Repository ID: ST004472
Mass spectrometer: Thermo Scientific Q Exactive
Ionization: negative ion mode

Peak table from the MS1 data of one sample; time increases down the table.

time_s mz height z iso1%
848 415.062 1.9e5 - -
848 228.118 1.7e5 - -
848 584.958 1.7e5 - -
849 275.125 8.2e5 - -
849 297.106 6.4e5 - -
849 321.080 4.5e5 - -
849 606.998 4.4e5 - -
849 568.984 4.0e5 - -
849 852.950 3.8e5 - -
849 319.089 3.5e5 - -
849 268.041 3.4e5 - -
849 450.980 3.2e5 - -
849 934.951 3.0e5 - -
849 203.032 2.5e5 - -
849 608.991 2.1e5 - -
849 542.962 1.4e5 - -
851 918.978 6.4e5 1 18
851 623.981 4.7e5 - -
851 828.989 4.4e5 - -
851 614.986 4.1e5 - -
851 612.008 3.1e5 - -
851 844.963 2.8e5 - -
851 778.991 2.7e5 - -
851 548.956 2.6e5 - -
851 942.940 2.0e5 - -
851 537.016 1.7e5 - -
852 300.001 7.7e5 - -
852 746.986 7.6e5 - -
852 532.982 4.0e5 - -
852 182.012 3.9e5 - -
852 814.015 3.9e5 - -
852 601.008 3.8e5 - -
852 762.959 3.7e5 - -
852 696.989 3.7e5 - -
852 493.993 3.6e5 - -
852 697.996 3.3e5 - -
852 705.985 3.3e5 - -
852 318.068 3.1e5 - -
852 432.046 2.8e5 - -
852 733.013 2.7e5 - -
852 201.020 2.6e5 - -
852 533.991 2.4e5 - -
852 694.009 2.3e5 - -
852 347.020 2.2e5 - -
852 402.742 2.1e5 - -
852 717.964 2.0e5 - -
852 586.975 1.3e5 - -
853 413.170 7.1e5 - -
853 122.022 5.5e5 - -
853 411.990 4.6e5 - -
853 622.991 4.4e5 - -
853 200.972 3.3e5 - -
853 259.022 2.6e5 - -
853 776.006 2.4e5 - -
853 117.929 2.1e5 - -
853 471.008 1.2e5 - -
854 425.080 9.9e5 - -
854 812.931 6.5e5 - -
854 469.360 3.7e5 - -
854 435.151 3.3e5 - -
854 570.960 1.7e5 - -
854 187.041 1.3e5 - -
855 730.928 8.3e5 - -
855 304.939 3.9e5 - -
855 693.968 3.2e5 - -
857 708.946 9.9e5 - -
857 358.953 9.2e5 - -
857 447.062 9.1e5 - -
857 353.149 7.4e5 - -
857 262.980 5.8e5 - -
857 478.911 3.8e5 - -
857 582.896 3.5e5 - -
857 790.865 3.0e5 - -
857 560.914 2.9e5 - -
857 529.986 2.5e5 - -
857 261.109 2.4e5 - -
857 850.885 2.4e5 - -
858 284.962 8.0e5 - -
858 558.935 6.6e5 - -
858 648.842 6.5e5 - -
858 302.902 6.4e5 - -
858 220.899 5.7e5 - -
858 314.905 5.2e5 - -
858 280.921 4.6e5 - -
858 176.936 4.4e5 - -
858 795.959 3.6e5 - -
858 610.886 3.3e5 - -
858 670.949 3.0e5 - -
858 294.984 2.9e5 - -
858 398.522 2.8e5 - -
858 544.038 2.6e5 - -
858 626.042 2.2e5 - -
860 522.875 8.8e5 - -
860 336.887 8.1e5 - -
860 418.890 8.0e5 - -
860 98.974 6.3e5 - -
860 500.893 6.1e5 - -
860 396.908 5.8e5 - -
860 468.446 5.7e5 - -
860 458.000 5.2e5 - -
860 154.928 5.2e5 - -
860 547.944 5.1e5 - -
860 561.482 5.0e5 - -
860 722.941 4.8e5 - -
860 142.075 4.5e5 - -
860 263.475 4.5e5 - -
860 258.913 4.3e5 - -
860 923.097 3.8e5 - -
860 655.020 3.5e5 - -
860 737.024 3.5e5 - -
860 817.944 3.3e5 - -
860 191.019 3.2e5 - -
860 751.914 3.0e5 - -
860 478.828 3.0e5 - -
860 268.942 2.9e5 - -
860 775.066 2.8e5 - -
860 725.989 2.7e5 - -
860 819.028 2.7e5 - -
860 754.944 2.5e5 - -
860 663.008 2.5e5 - -
860 647.929 1.3e5 - -
860 236.931 1.2e5 - -
861 713.958 9.9e5 - -
861 604.878 9.7e5 - -
861 358.869 9.6e5 - -
861 528.925 9.4e5 - -
861 480.023 8.7e5 - -
861 774.893 8.1e5 - -
861 573.017 8.0e5 - -
861 562.026 7.9e5 - -
861 305.570 7.5e5 - -
861 614.019 7.4e5 2 55
861 521.025 7.0e5 - -
861 509.990 7.0e5 - -
861 841.096 6.5e5 - -
861 517.933 6.3e5 - -
861 626.859 6.2e5 - -
861 532.015 6.0e5 - -
861 487.923 5.9e5 - -
861 544.857 5.8e5 - -
861 566.839 5.5e5 - -
861 265.042 5.1e5 - -
861 468.705 5.1e5 - -
861 651.929 4.9e5 - -
861 708.864 4.9e5 - -
861 540.458 4.4e5 - -
861 491.014 4.2e5 - -
861 439.523 4.1e5 - -
861 696.021 4.0e5 - -
861 693.064 3.9e5 - -
861 479.479 3.7e5 - -
861 427.445 3.5e5 2 41
861 697.956 3.2e5 - -
861 684.989 3.2e5 - -
861 692.931 3.1e5 - -
861 577.913 3.1e5 - -
861 632.453 2.6e5 - -
861 364.739 2.5e5 - -
861 252.490 2.4e5 - -
861 580.918 2.3e5 - -
861 346.055 1.3e5 - -
862 610.929 9.3e5 - -
862 662.962 8.2e5 - -
862 686.881 6.1e5 - -
862 462.854 5.6e5 - -
862 447.008 5.5e5 - -
862 550.450 5.4e5 - -
862 484.836 4.7e5 - -
862 476.933 4.4e5 - -
862 160.962 4.4e5 - -
862 768.884 3.9e5 - -
862 591.451 3.7e5 - -
862 692.888 3.6e5 - -
862 663.463 3.1e5 - -
862 380.851 3.1e5 - -
862 602.986 3.0e5 - -
862 80.963 2.8e5 - -
864 424.982 6.5e5 - -
864 509.947 5.9e5 - -
864 894.933 5.6e5 - -
864 730.845 5.6e5 - -
864 179.048 5.4e5 - -
864 599.937 5.2e5 - -
864 588.945 4.7e5 - -
864 790.948 4.7e5 - -
864 629.948 4.5e5 - -
864 618.914 4.5e5 - -
864 499.457 4.0e5 - -
864 681.940 3.8e5 - -
864 667.042 3.2e5 - -
864 744.923 3.1e5 - -
864 536.912 3.1e5 - -
864 711.950 3.0e5 - -
864 845.944 2.6e5 - -
864 506.942 1.8e5 - -
864 672.943 1.4e5 - -
865 834.912 9.1e5 - -
865 591.950 9.0e5 - -
865 755.956 9.0e5 - -
865 457.954 6.8e5 - -
